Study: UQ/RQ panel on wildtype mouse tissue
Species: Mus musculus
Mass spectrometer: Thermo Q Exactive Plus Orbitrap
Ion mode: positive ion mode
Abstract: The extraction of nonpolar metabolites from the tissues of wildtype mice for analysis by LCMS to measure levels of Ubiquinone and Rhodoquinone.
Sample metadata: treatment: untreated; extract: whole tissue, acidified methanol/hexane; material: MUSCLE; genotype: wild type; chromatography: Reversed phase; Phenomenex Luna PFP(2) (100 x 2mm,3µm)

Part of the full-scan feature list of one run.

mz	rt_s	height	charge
638.662	303	8.1e4	-
981.281	303	7.3e4	1
980.280	303	7.0e4	-
923.779	304	8.9e4	-
604.605	305	1.3e5	1
622.618	306	1.0e5	1
916.714	308	5.9e4	-
862.759	309	8.6e4	1
887.743	309	6.9e4	-
853.722	309	5.9e4	-
888.775	310	1.3e5	-
839.681	310	8.3e4	-
887.726	310	8.1e4	-
860.745	310	7.1e4	-
865.689	311	1.4e5	1
824.672	311	5.8e4	-
891.696	312	2.0e5	-
933.696	312	1.8e5	-
881.659	312	1.7e5	1
917.710	312	1.7e5	-
914.764	312	1.3e5	-
886.730	312	1.2e5	-
915.724	312	9.5e4	-
855.640	312	9.0e4	1
709.506	312	8.6e4	-
945.740	314	5.7e4	-
916.729	314	5.7e4	-
943.737	314	7.8e4	-
942.751	314	7.5e4	-
963.690	314	7.1e4	-
731.410	314	6.3e4	-
947.702	314	6.0e4	1
636.634	315	8.8e4	1
618.620	316	9.1e4	1
871.734	317	8.9e4	-
925.707	317	8.2e4	-
911.713	318	3.9e5	1
885.697	318	2.5e5	1
621.443	318	9.7e4	-
631.624	318	8.7e4	-
870.727	319	1.7e5	-
843.719	319	1.1e5	1
915.700	319	1.1e5	-
859.689	319	8.5e4	-
949.689	319	7.5e4	1
684.205	319	1.1e6	1
705.134	319	1.7e5	1
864.779	319	1.1e5	-
638.661	320	7.6e4	-
616.578	320	2.0e5	-
890.797	320	1.5e5	-
865.662	320	7.1e4	-
793.618	321	2.0e5	1
881.643	321	8.5e4	-
795.634	322	6.5e4	-
615.573	322	4.4e5	-
892.717	322	1.5e5	-
918.723	322	1.2e5	-
631.545	322	1.0e5	-
628.377	323	1.3e5	1
862.759	325	1.1e5	1
914.761	325	1.0e5	-
841.698	325	1.0e5	1
989.699	325	7.2e4	1
909.697	326	4.3e5	1
883.680	326	2.7e5	1
935.711	326	2.5e5	1
887.681	326	1.0e5	-
917.694	326	9.6e4	-
889.769	326	7.2e4	-
632.638	327	2.9e5	1
894.725	327	2.7e5	-
888.781	327	1.5e5	-
650.646	327	9.5e4	1
699.604	327	7.4e4	-
721.592	327	6.6e4	-
940.690	327	1.4e5	-
918.747	328	1.7e5	-
923.728	328	1.5e5	1
944.771	328	1.7e5	1
965.698	329	1.9e5	1
949.721	329	1.1e5	1
731.415	330	5.8e4	-
951.693	330	8.8e4	-
647.473	330	7.5e4	-
687.382	330	7.2e4	-
882.672	330	7.0e4	-
923.748	333	1.2e5	-
621.443	333	8.9e4	-
795.641	333	8.4e4	-
888.775	333	6.9e4	-
796.660	333	6.2e4	1
837.629	333	8.3e4	1
811.620	333	6.2e4	-
889.662	334	2.6e5	1
873.700	334	1.1e5	-
874.684	334	6.2e4	-
915.682	335	4.2e5	1
894.739	335	3.6e5	-
868.722	335	2.2e5	-
899.713	335	2.0e5	1
842.722	335	9.8e4	1
913.724	335	2.4e5	-
686.393	335	2.0e5	-
891.684	335	1.9e5	-
939.742	335	1.8e5	1
863.641	335	1.7e5	1
871.741	335	1.6e5	1
881.657	335	1.3e5	1
887.708	335	1.3e5	-
914.743	335	1.3e5	-
865.673	335	1.2e5	-
925.696	335	1.2e5	-
631.639	335	1.1e5	-
918.690	335	1.0e5	-
892.666	335	8.9e4	-
929.694	335	7.2e4	1
709.503	335	7.2e4	-
649.440	335	6.9e4	-
855.645	335	6.6e4	1
949.684	335	6.2e4	1
943.712	337	7.8e4	-
923.779	338	1.6e5	1
898.761	338	1.4e5	-
897.753	339	2.5e5	-
914.733	339	1.1e5	-
918.672	339	6.2e4	-
888.765	340	8.1e4	-
890.782	341	9.0e4	-
896.741	344	2.5e5	-
922.763	344	1.8e5	-
941.701	348	6.3e5	1
967.715	348	4.4e5	1
925.725	348	3.1e5	1
920.763	348	2.9e5	-
951.738	348	2.1e5	1
916.676	348	2.0e5	-
946.791	348	2.0e5	1
886.701	348	1.3e5	-
621.443	348	8.9e4	-
929.707	348	6.7e4	-
945.712	348	6.7e4	-
879.596	348	6.7e4	-
932.678	348	6.3e4	-
649.429	352	5.8e4	-
899.753	352	6.5e4	-
875.712	353	3.5e5	1
870.753	353	3.2e5	1
849.700	353	2.0e5	1
844.743	353	1.7e5	1
917.701	354	8.9e5	1
901.727	354	4.9e5	1
896.765	354	4.5e5	1
865.671	354	4.2e5	1
839.659	354	1.8e5	1
823.687	354	9.8e4	1
877.730	354	8.3e4	1
818.725	354	6.6e4	1
891.686	356	7.7e5	1
813.638	356	1.1e5	1
647.463	356	6.7e4	-
916.701	356	6.1e4	-
758.223	358	7.1e5	-
759.224	358	5.6e5	-
760.222	358	4.6e5	1
779.153	359	9.5e4	1
941.730	359	8.4e4	-
665.456	359	7.6e4	-
948.818	360	7.1e4	-
929.710	362	7.4e4	-
889.686	362	6.4e4	-
923.792	363	1.8e5	-
929.723	363	6.2e4	-
924.766	363	8.3e4	-
879.681	367	9.0e4	-
906.679	367	7.0e4	-
889.702	367	6.8e4	-
853.668	367	6.4e4	1
640.588	368	1.5e5	1
925.692	369	6.5e4	-
949.801	371	5.9e4	1
948.817	372	9.3e4	-
969.732	373	2.6e5	1
953.754	373	1.4e5	1
943.717	374	4.8e5	1
927.740	374	2.7e5	1
610.592	374	2.4e5	1
924.795	374	9.9e4	-
665.462	374	8.5e4	-
925.711	374	8.1e4	-
951.679	374	7.4e4	-
774.448	374	7.3e4	-
863.620	374	6.6e4	-
612.610	375	9.2e5	1
614.624	375	5.5e5	1
600.609	375	7.6e4	-
626.589	375	7.6e4	1
647.472	375	7.6e4	1
819.600	375	7.1e4	1
605.408	375	6.9e4	-
